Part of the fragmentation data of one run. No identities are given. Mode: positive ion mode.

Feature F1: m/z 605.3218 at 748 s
<peaks>
191.145[0.14]
195.068[0.09]
205.007[0.11]
219.044[0.28]
220.140[0.09]
227.036[0.11]
232.958[0.10]
237.070[0.40]
251.008[0.14]
261.111[0.10]
262.082[0.28]
307.091[1.00]
308.078[0.08]
325.063[0.08]
331.088[0.21]
347.067[0.10]
349.035[0.21]
381.255[0.09]
483.312[0.08]
547.275[0.09]
557.178[0.09]
559.420[0.09]
560.406[0.09]
585.354[0.14]
586.150[0.11]
587.306[0.55]
588.332[0.24]
603.329[0.70]
</peaks>

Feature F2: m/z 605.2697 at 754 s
<peaks>
205.049[0.20]
218.086[0.18]
233.029[0.19]
251.053[0.48]
323.953[0.22]
349.128[0.46]
350.233[0.17]
359.150[0.16]
437.238[0.19]
458.981[0.14]
475.216[0.16]
477.284[0.17]
484.316[0.24]
521.365[0.16]
538.241[0.19]
545.357[0.55]
560.332[0.94]
560.444[0.22]
561.485[0.23]
569.273[0.19]
569.602[0.15]
570.510[0.14]
575.429[0.19]
579.276[0.21]
587.369[0.60]
588.255[0.46]
589.317[0.14]
603.306[1.00]
</peaks>

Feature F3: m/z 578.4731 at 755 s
<peaks>
236.078[0.53]
294.079[0.13]
313.278[0.10]
335.072[0.15]
339.260[0.12]
366.186[1.00]
367.248[0.23]
397.162[0.18]
405.185[0.13]
433.206[0.15]
435.110[0.09]
449.087[0.11]
456.204[0.11]
479.132[0.10]
495.317[0.21]
496.382[0.10]
502.327[0.10]
518.326[0.15]
520.434[0.10]
532.167[0.19]
533.309[0.27]
559.247[0.35]
560.447[0.29]
561.299[0.16]
562.209[0.15]
562.479[0.13]
570.524[0.13]
576.269[0.12]
</peaks>

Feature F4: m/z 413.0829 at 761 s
<peaks>
199.085[0.05]
225.089[0.08]
228.132[0.06]
244.942[0.05]
251.134[0.10]
255.105[0.10]
258.969[0.05]
267.174[0.10]
269.151[0.08]
273.017[0.07]
285.194[0.06]
287.036[0.06]
291.067[0.05]
299.183[0.05]
313.190[0.09]
323.136[0.06]
341.196[0.08]
357.019[0.05]
363.231[0.05]
365.362[0.08]
367.266[0.11]
375.268[0.13]
383.309[0.07]
388.037[0.05]
393.255[1.00]
394.243[0.30]
395.354[0.16]
396.234[0.10]
</peaks>

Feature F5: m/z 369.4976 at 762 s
<peaks>
132.053[0.08]
145.077[0.09]
160.991[0.09]
161.184[0.07]
170.990[0.05]
212.048[0.09]
220.084[0.06]
221.022[0.13]
223.053[0.06]
237.022[0.07]
252.928[0.06]
256.116[0.11]
270.272[0.06]
282.108[0.05]
293.141[0.09]
302.061[0.15]
314.053[0.07]
324.323[1.00]
325.250[0.25]
331.804[0.05]
333.085[0.05]
340.209[0.05]
349.255[0.10]
350.182[0.10]
351.164[0.14]
352.337[0.06]
356.055[0.06]
367.113[0.05]
</peaks>

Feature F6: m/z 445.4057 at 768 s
<peaks>
189.090[0.06]
229.148[0.05]
239.130[0.14]
255.167[0.06]
257.168[0.15]
267.206[0.13]
269.168[0.06]
283.169[0.24]
284.190[0.06]
285.141[0.38]
286.123[0.06]
303.133[0.12]
311.206[0.08]
323.217[0.07]
325.223[0.14]
339.191[0.12]
353.244[0.05]
363.302[0.15]
364.306[0.05]
381.307[0.17]
382.292[0.05]
391.323[0.16]
392.259[0.06]
399.281[0.11]
409.261[1.00]
410.348[0.27]
427.259[0.37]
428.312[0.10]
</peaks>

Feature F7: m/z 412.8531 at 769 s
<peaks>
145.043[0.06]
157.061[0.16]
161.095[0.05]
173.069[0.08]
185.036[0.07]
205.160[0.06]
211.120[0.06]
233.166[0.06]
240.287[0.27]
253.187[0.10]
267.086[0.09]
269.115[0.19]
271.216[0.05]
285.115[0.33]
285.944[0.06]
287.158[0.22]
313.240[0.05]
327.085[0.05]
327.292[0.07]
332.053[0.07]
341.233[0.09]
351.292[0.07]
365.309[0.08]
375.213[0.08]
383.147[0.15]
393.291[1.00]
394.298[0.51]
395.364[0.27]
</peaks>

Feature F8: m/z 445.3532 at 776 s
<peaks>
183.147[0.09]
189.023[0.10]
236.087[0.10]
258.135[0.09]
261.072[0.11]
283.151[0.19]
285.111[0.34]
303.127[0.10]
348.928[0.11]
355.131[0.16]
363.369[0.12]
367.262[0.10]
369.070[0.11]
381.244[0.10]
385.298[0.10]
387.317[0.13]
398.156[0.15]
399.389[0.11]
409.266[0.82]
410.383[0.16]
425.275[0.28]
426.336[0.28]
427.036[0.18]
427.328[1.00]
428.295[0.41]
428.808[0.10]
429.111[0.10]
443.332[0.58]
</peaks>

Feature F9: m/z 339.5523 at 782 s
<peaks>
177.184[0.04]
209.156[0.06]
213.189[0.05]
223.213[0.05]
227.160[0.07]
241.201[0.06]
255.218[0.11]
269.197[0.08]
283.210[0.04]
303.290[0.30]
304.318[0.08]
321.278[1.00]
322.331[0.23]
</peaks>

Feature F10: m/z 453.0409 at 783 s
<peaks>
172.165[0.12]
185.183[0.08]
203.093[0.13]
210.988[0.08]
295.077[0.28]
309.135[0.89]
310.267[0.17]
313.348[0.50]
325.114[0.54]
337.089[0.10]
408.243[0.09]
410.221[0.32]
411.175[0.99]
413.236[1.00]
431.053[0.16]
431.913[0.25]
432.228[0.21]
432.716[0.40]
432.981[0.11]
433.279[0.23]
433.920[0.18]
434.446[0.11]
435.178[0.62]
435.786[0.10]
436.133[0.25]
449.293[0.10]
450.005[0.22]
451.238[0.08]
</peaks>

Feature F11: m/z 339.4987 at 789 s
<peaks>
107.100[0.05]
135.102[0.04]
137.165[0.06]
155.117[0.04]
163.145[0.05]
185.095[0.09]
186.170[0.05]
200.170[0.10]
209.149[0.05]
223.133[0.11]
227.139[0.08]
241.089[0.08]
254.960[0.04]
255.193[0.04]
269.111[0.21]
283.042[0.04]
303.297[0.46]
305.209[0.04]
321.330[1.00]
322.190[0.08]
337.868[0.04]
</peaks>

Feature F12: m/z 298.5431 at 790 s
<peaks>
107.115[0.22]
133.084[0.19]
134.085[0.34]
142.022[0.14]
149.147[0.17]
159.178[0.21]
163.146[0.16]
186.208[0.22]
187.084[0.14]
201.209[0.30]
212.053[0.70]
219.022[0.25]
229.144[0.13]
229.991[0.18]
239.059[0.25]
241.059[0.18]
256.181[1.00]
261.240[0.21]
266.959[0.22]
268.334[0.28]
269.115[0.39]
279.252[0.24]
</peaks>

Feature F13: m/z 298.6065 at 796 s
<peaks>
111.146[0.11]
127.022[0.29]
129.083[0.24]
130.081[0.37]
159.116[0.31]
175.053[0.31]
181.116[0.79]
187.085[0.40]
212.026[0.10]
239.095[0.20]
241.187[1.00]
249.240[0.28]
251.271[0.17]
253.022[0.15]
256.209[0.30]
271.896[0.10]
279.244[0.75]
280.177[0.11]
283.998[0.20]
296.177[0.14]
</peaks>

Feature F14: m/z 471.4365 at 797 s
<peaks>
179.147[0.38]
188.137[0.54]
200.178[0.58]
206.899[0.48]
213.123[0.61]
214.045[0.41]
221.200[0.40]
227.084[0.69]
260.054[0.39]
335.093[0.36]
336.959[0.39]
341.290[0.39]
358.171[0.50]
371.084[0.34]
374.053[0.34]
397.284[0.44]
402.025[0.56]
404.272[0.37]
412.097[0.32]
414.160[0.65]
425.190[0.76]
452.219[1.00]
453.030[0.52]
453.307[0.81]
454.186[0.55]
454.427[0.51]
455.501[0.39]
463.262[0.34]
</peaks>

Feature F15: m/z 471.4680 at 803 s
<peaks>
213.100[0.29]
299.022[0.24]
329.075[0.26]
337.175[0.23]
343.229[0.26]
361.188[0.29]
375.241[0.25]
385.142[0.25]
391.373[0.30]
399.327[0.23]
402.014[0.56]
409.095[0.26]
412.269[0.57]
413.257[0.34]
414.057[1.00]
415.283[0.42]
424.068[0.28]
426.391[0.36]
427.172[0.29]
430.026[0.39]
436.248[0.23]
443.179[0.30]
451.989[0.32]
452.275[0.54]
453.204[0.25]
454.348[0.28]
455.261[0.47]
469.318[0.22]
</peaks>

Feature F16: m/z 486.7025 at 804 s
<peaks>
190.178[0.12]
245.102[0.13]
264.103[0.12]
275.136[0.12]
277.117[0.16]
300.678[0.15]
315.172[0.37]
329.154[0.11]
346.301[0.13]
361.184[0.14]
373.224[0.19]
394.477[1.00]
395.414[0.37]
397.249[0.18]
407.235[0.17]
415.807[0.12]
416.209[0.18]
417.118[0.15]
423.269[0.21]
425.276[0.23]
426.145[0.26]
442.221[0.26]
444.024[0.13]
450.836[0.14]
467.224[0.21]
467.572[0.16]
468.344[0.42]
469.243[0.31]
</peaks>

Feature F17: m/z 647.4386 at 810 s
<peaks>
313.098[0.08]
375.150[0.06]
441.214[0.05]
527.383[1.00]
528.348[0.27]
567.362[0.09]
585.261[0.07]
587.256[0.14]
587.439[0.05]
588.205[0.06]
601.327[0.13]
602.176[0.10]
609.366[0.06]
611.285[0.14]
613.264[0.06]
615.224[0.04]
627.403[0.07]
628.180[0.06]
628.430[0.06]
629.256[0.37]
630.284[0.13]
645.331[0.30]
</peaks>

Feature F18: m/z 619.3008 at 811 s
<peaks>
309.238[0.07]
317.198[0.13]
405.218[0.07]
437.182[0.16]
445.286[0.14]
455.438[0.13]
461.292[0.08]
491.247[0.08]
499.340[0.62]
500.342[0.15]
535.412[0.07]
559.360[0.14]
572.407[0.07]
573.398[0.16]
574.352[0.09]
574.979[0.55]
576.015[0.12]
586.129[0.08]
598.693[0.10]
599.265[0.11]
599.540[0.10]
600.255[0.12]
601.120[0.21]
601.463[0.20]
602.311[0.14]
603.346[0.18]
609.116[0.08]
617.370[1.00]
</peaks>

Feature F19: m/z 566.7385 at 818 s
<peaks>
341.304[0.66]
342.325[0.12]
359.218[0.05]
386.257[0.06]
387.264[1.00]
387.737[0.37]
388.238[0.34]
388.718[0.12]
507.229[0.08]
</peaks>

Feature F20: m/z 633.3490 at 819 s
<peaks>
573.413[0.30]
574.316[0.09]
595.384[0.11]
601.180[1.00]
602.203[0.36]
603.248[0.11]
631.374[0.22]
</peaks>

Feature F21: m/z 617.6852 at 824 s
<peaks>
274.116[0.29]
294.115[0.54]
317.075[0.56]
321.253[0.37]
342.397[0.26]
349.174[0.49]
361.057[0.30]
366.150[0.47]
381.235[0.60]
391.124[0.27]
430.211[0.37]
444.344[0.40]
455.272[0.27]
474.085[0.29]
499.349[1.00]
507.266[0.26]
533.104[0.27]
537.429[0.37]
545.397[0.59]
557.303[0.38]
568.241[0.36]
573.425[0.85]
575.117[0.67]
577.053[0.31]
583.397[0.29]
598.367[0.26]
599.152[0.67]
600.428[0.26]
</peaks>

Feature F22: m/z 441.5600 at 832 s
<peaks>
135.053[0.39]
157.084[0.46]
159.171[0.51]
160.116[0.41]
177.219[0.80]
185.158[0.46]
189.172[0.58]
190.194[0.45]
191.022[0.45]
215.270[0.50]
231.164[0.70]
233.149[0.98]
241.200[0.88]
247.147[0.51]
257.269[0.35]
259.053[0.50]
287.304[0.38]
299.241[0.46]
326.073[0.59]
328.303[0.38]
354.805[0.35]
372.272[0.34]
378.272[0.48]
380.386[0.79]
397.214[0.66]
399.068[1.00]
412.053[0.34]
423.366[0.36]
</peaks>

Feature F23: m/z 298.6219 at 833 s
<peaks>
124.897[0.13]
127.145[0.12]
153.147[1.00]
161.178[0.32]
170.928[0.43]
193.084[0.59]
198.865[0.36]
201.079[0.08]
207.926[0.07]
236.959[0.46]
242.241[0.78]
252.116[0.92]
256.267[0.07]
263.240[0.17]
268.270[0.14]
271.240[0.16]
272.989[0.10]
278.303[0.15]
279.202[0.26]
280.115[0.11]
282.116[0.49]
296.053[0.18]
</peaks>

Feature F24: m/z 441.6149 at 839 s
<peaks>
145.011[0.27]
159.043[0.25]
173.184[0.21]
191.991[0.17]
211.002[0.28]
215.234[0.25]
232.919[0.23]
235.103[0.42]
261.164[0.27]
270.203[0.37]
271.245[0.28]
287.193[0.48]
307.213[0.32]
345.309[0.36]
354.741[0.22]
369.197[0.26]
383.118[0.30]
385.231[0.19]
397.227[0.42]
399.133[0.31]
400.235[0.51]
422.337[0.92]
423.268[1.00]
423.450[0.52]
424.401[0.99]
425.377[0.70]
432.136[0.27]
433.179[0.24]
</peaks>

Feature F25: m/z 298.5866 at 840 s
<peaks>
129.146[0.31]
149.084[0.18]
158.178[0.38]
159.209[0.08]
171.084[0.22]
175.209[0.14]
177.022[0.56]
195.022[0.29]
198.115[0.25]
208.990[0.09]
209.864[0.08]
223.803[0.17]
242.146[0.08]
251.043[0.29]
254.303[0.12]
256.272[0.09]
267.116[0.13]
268.208[0.20]
270.146[0.40]
278.240[0.25]
278.988[1.00]
</peaks>

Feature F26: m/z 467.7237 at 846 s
<peaks>
225.998[0.14]
227.022[0.11]
239.056[0.18]
240.141[0.15]
254.138[0.10]
257.031[0.11]
283.122[0.46]
284.088[0.11]
311.118[0.20]
328.366[0.11]
355.022[0.43]
368.209[0.12]
392.319[0.15]
398.437[0.14]
407.325[0.12]
409.492[0.11]
412.091[0.12]
421.209[0.20]
421.384[0.16]
422.212[0.12]
423.213[0.25]
424.072[0.13]
427.203[0.59]
448.402[0.25]
449.213[0.54]
450.447[0.16]
451.297[1.00]
452.284[0.13]
</peaks>

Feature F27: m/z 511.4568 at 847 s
<peaks>
197.099[0.19]
227.016[0.47]
229.123[0.21]
255.124[0.57]
256.268[0.28]
257.258[0.25]
283.217[0.87]
327.138[1.00]
366.363[0.17]
371.125[0.28]
405.174[0.19]
427.307[0.17]
444.191[0.19]
449.185[0.21]
450.367[0.20]
464.192[0.24]
465.234[0.43]
466.177[0.19]
467.206[0.32]
476.262[0.19]
477.328[0.55]
483.175[0.39]
484.287[0.20]
489.591[0.28]
492.308[0.64]
493.283[0.58]
494.425[0.23]
495.379[0.91]
</peaks>

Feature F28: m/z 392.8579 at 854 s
<peaks>
113.119[0.07]
149.003[1.00]
149.997[0.08]
167.020[0.26]
259.804[0.04]
260.748[0.13]
261.031[0.07]
279.062[0.56]
280.046[0.07]
281.096[0.11]
</peaks>

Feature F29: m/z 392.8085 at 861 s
<peaks>
113.086[0.18]
148.999[1.00]
149.983[0.10]
167.011[0.31]
195.098[0.07]
260.195[0.11]
268.164[0.10]
279.087[0.51]
280.068[0.08]
281.154[0.10]
375.242[0.04]
</peaks>

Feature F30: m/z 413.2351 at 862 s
<peaks>
161.178[0.04]
170.984[0.07]
173.115[0.07]
189.035[0.11]
217.098[0.06]
251.182[0.04]
259.143[0.04]
267.158[0.07]
268.142[0.11]
269.212[0.11]
270.111[0.05]
283.198[0.04]
287.064[0.06]
301.125[0.45]
302.159[0.06]
309.215[0.04]
335.235[0.04]
375.153[0.04]
383.285[0.05]
393.269[1.00]
394.276[0.30]
395.333[0.11]
396.386[0.09]
</peaks>

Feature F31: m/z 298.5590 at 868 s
<peaks>
149.053[1.00]
241.209[0.68]
242.053[0.90]
263.241[0.96]
269.084[0.54]
275.771[0.36]
280.271[0.33]
</peaks>

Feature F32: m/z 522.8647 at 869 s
<peaks>
270.319[0.77]
271.310[0.17]
283.141[0.04]
298.319[1.00]
299.212[0.14]
321.903[0.05]
335.898[0.04]
351.192[0.05]
407.323[0.04]
451.308[0.04]
453.221[0.06]
456.398[0.05]
477.313[0.07]
479.304[0.13]
</peaks>

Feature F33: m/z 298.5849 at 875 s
<peaks>
241.114[0.07]
242.084[0.19]
253.116[0.19]
254.053[0.33]
255.178[0.21]
267.115[0.84]
268.209[0.23]
279.053[0.10]
286.024[1.00]
</peaks>

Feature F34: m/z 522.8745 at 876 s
<peaks>
237.061[0.05]
255.116[0.06]
270.339[0.68]
271.316[0.09]
283.103[0.09]
297.148[0.20]
298.331[1.00]
299.337[0.18]
300.298[0.04]
322.051[0.04]
365.332[0.04]
381.088[0.05]
391.194[0.05]
407.267[0.09]
423.323[0.05]
439.111[0.05]
465.355[0.41]
475.302[0.07]
477.269[0.13]
487.318[0.05]
503.066[0.08]
503.348[0.04]
505.278[0.18]
</peaks>

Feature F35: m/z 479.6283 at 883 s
<peaks>
197.024[1.00]
219.087[0.15]
238.982[0.21]
263.191[0.14]
267.126[0.14]
277.073[0.11]
279.114[0.17]
307.055[0.11]
311.741[0.14]
323.084[0.12]
349.023[0.14]
349.332[0.26]
351.263[0.12]
369.211[0.12]
394.366[0.17]
395.321[0.11]
419.313[0.23]
420.229[0.18]
421.258[0.27]
422.167[0.15]
435.269[0.28]
438.370[0.17]
439.241[0.12]
461.377[0.18]
462.123[0.19]
462.376[0.30]
463.295[0.44]
463.528[0.20]
</peaks>

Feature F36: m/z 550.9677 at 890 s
<peaks>
298.315[1.00]
299.342[0.21]
488.015[0.04]
505.096[0.05]
533.132[0.04]
535.405[0.45]
</peaks>

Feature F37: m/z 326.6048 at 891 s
<peaks>
186.199[1.00]
187.217[0.12]
309.230[0.04]
</peaks>

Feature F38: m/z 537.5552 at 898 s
<peaks>
197.066[0.21]
213.040[0.15]
255.121[1.00]
256.151[0.15]
257.147[0.05]
451.232[0.07]
491.149[0.08]
491.477[0.08]
</peaks>

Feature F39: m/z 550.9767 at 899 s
<peaks>
295.165[0.05]
296.263[0.06]
298.352[1.00]
299.357[0.18]
343.161[0.15]
393.117[0.05]
394.159[0.04]
425.174[0.04]
465.182[0.06]
467.169[0.07]
505.374[0.05]
506.310[0.04]
507.182[0.04]
531.345[0.05]
533.205[0.21]
534.215[0.07]
535.285[0.13]
549.473[0.06]
</peaks>

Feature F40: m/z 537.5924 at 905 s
<peaks>
197.049[0.15]
213.096[0.05]
227.080[0.14]
238.991[0.05]
255.139[1.00]
256.047[0.05]
381.183[0.06]
397.092[0.08]
401.257[0.11]
405.219[0.07]
437.201[0.06]
451.237[0.06]
452.710[0.06]
453.167[0.08]
457.174[0.06]
465.315[0.05]
467.225[0.05]
477.314[0.06]
479.347[0.05]
489.314[0.07]
491.338[0.19]
493.334[0.20]
497.251[0.28]
518.634[0.17]
519.302[0.08]
520.324[0.07]
521.424[0.07]
531.209[0.08]
</peaks>

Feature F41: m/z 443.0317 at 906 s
<peaks>
173.036[0.15]
189.023[0.13]
190.938[0.16]
227.098[0.14]
246.741[0.17]
261.089[0.22]
275.114[0.17]
275.767[0.18]
311.296[0.33]
315.093[0.30]
355.203[0.14]
357.067[0.14]
371.203[0.32]
373.203[0.17]
383.259[0.14]
385.138[0.26]
395.342[0.22]
397.180[0.29]
399.281[0.25]
411.245[1.00]
412.256[0.45]
413.237[0.17]
423.255[0.18]
424.396[0.45]
425.301[0.34]
426.286[0.36]
427.264[0.27]
441.053[0.13]
</peaks>

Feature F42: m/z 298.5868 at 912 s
<peaks>
159.147[1.00]
171.053[0.44]
186.240[0.13]
225.956[0.08]
240.272[0.25]
250.834[0.11]
255.147[0.38]
265.053[0.81]
269.335[0.20]
270.178[0.26]
279.178[0.27]
</peaks>

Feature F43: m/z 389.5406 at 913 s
<peaks>
215.147[0.08]
243.137[0.04]
311.231[0.34]
312.287[0.09]
339.269[1.00]
340.261[0.26]
357.264[0.12]
</peaks>

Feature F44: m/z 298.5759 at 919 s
<peaks>
113.147[0.60]
161.991[0.49]
209.022[0.31]
227.979[0.05]
252.767[0.10]
268.204[1.00]
279.304[0.88]
</peaks>

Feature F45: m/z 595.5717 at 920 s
<peaks>
255.134[0.23]
271.121[0.17]
313.172[1.00]
314.185[0.15]
509.227[0.05]
577.293[0.07]
</peaks>

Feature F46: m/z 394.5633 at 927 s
<peaks>
134.109[1.00]
135.145[0.05]
268.124[0.22]
269.167[0.09]
308.136[0.04]
309.113[0.04]
322.174[0.21]
323.210[0.35]
324.259[0.08]
</peaks>

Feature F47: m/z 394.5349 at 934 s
<peaks>
133.135[0.07]
134.116[0.93]
135.121[0.12]
171.058[0.07]
199.135[0.11]
201.142[0.07]
211.128[0.06]
249.077[0.08]
251.197[0.21]
267.131[0.19]
268.143[1.00]
269.149[0.46]
270.106[0.07]
282.125[0.09]
283.214[0.13]
291.163[0.08]
308.175[0.08]
309.228[0.08]
322.187[0.30]
323.235[0.45]
324.176[0.11]
335.229[0.16]
336.269[0.15]
349.154[0.07]
365.178[0.06]
375.191[0.17]
376.068[0.07]
377.262[0.31]
</peaks>

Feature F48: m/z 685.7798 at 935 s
<peaks>
325.116[0.39]
355.073[0.30]
356.991[0.57]
377.154[0.30]
389.241[0.32]
428.958[0.29]
429.975[0.37]
431.004[0.33]
479.303[0.58]
498.744[0.32]
515.279[0.50]
537.224[0.34]
583.316[0.45]
599.331[0.58]
600.149[0.33]
615.558[0.99]
616.596[0.75]
623.678[0.37]
634.775[1.00]
640.147[0.29]
643.368[0.32]
644.555[0.37]
666.335[0.53]
667.241[0.28]
679.534[0.62]
680.206[0.33]
681.428[0.64]
683.334[0.46]
</peaks>

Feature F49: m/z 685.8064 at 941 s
<peaks>
259.054[0.16]
379.272[0.27]
387.306[0.15]
388.178[0.44]
392.209[0.32]
404.272[0.23]
429.116[0.53]
464.197[1.00]
471.304[0.57]
489.303[0.45]
505.240[0.19]
534.147[0.65]
558.334[0.24]
579.678[0.25]
582.301[0.15]
598.647[0.32]
612.304[0.17]
613.334[0.44]
617.554[0.49]
621.928[0.29]
626.303[0.23]
627.397[0.22]
637.647[0.27]
641.772[0.64]
648.460[0.67]
649.584[0.18]
666.304[0.27]
684.285[0.40]
</peaks>

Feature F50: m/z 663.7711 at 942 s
<peaks>
495.209[0.22]
496.278[0.15]
497.297[0.04]
551.287[0.73]
552.290[0.34]
553.287[0.08]
607.310[1.00]
608.309[0.26]
</peaks>

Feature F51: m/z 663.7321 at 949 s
<peaks>
495.246[0.21]
496.255[0.23]
543.365[0.08]
549.295[0.04]
551.296[0.85]
552.255[0.38]
553.213[0.04]
607.305[1.00]
608.305[0.26]
</peaks>

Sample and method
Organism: Fungi
MS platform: amaZon X
Study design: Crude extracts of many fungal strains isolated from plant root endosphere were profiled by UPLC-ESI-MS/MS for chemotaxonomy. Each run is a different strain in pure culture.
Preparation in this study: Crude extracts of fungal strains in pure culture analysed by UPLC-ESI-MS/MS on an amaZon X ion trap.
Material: crude extract of pure fungal culture
Setting: root endosphere isolate
Method: UPLC-ESI-MS/MS, amaZon X
Study: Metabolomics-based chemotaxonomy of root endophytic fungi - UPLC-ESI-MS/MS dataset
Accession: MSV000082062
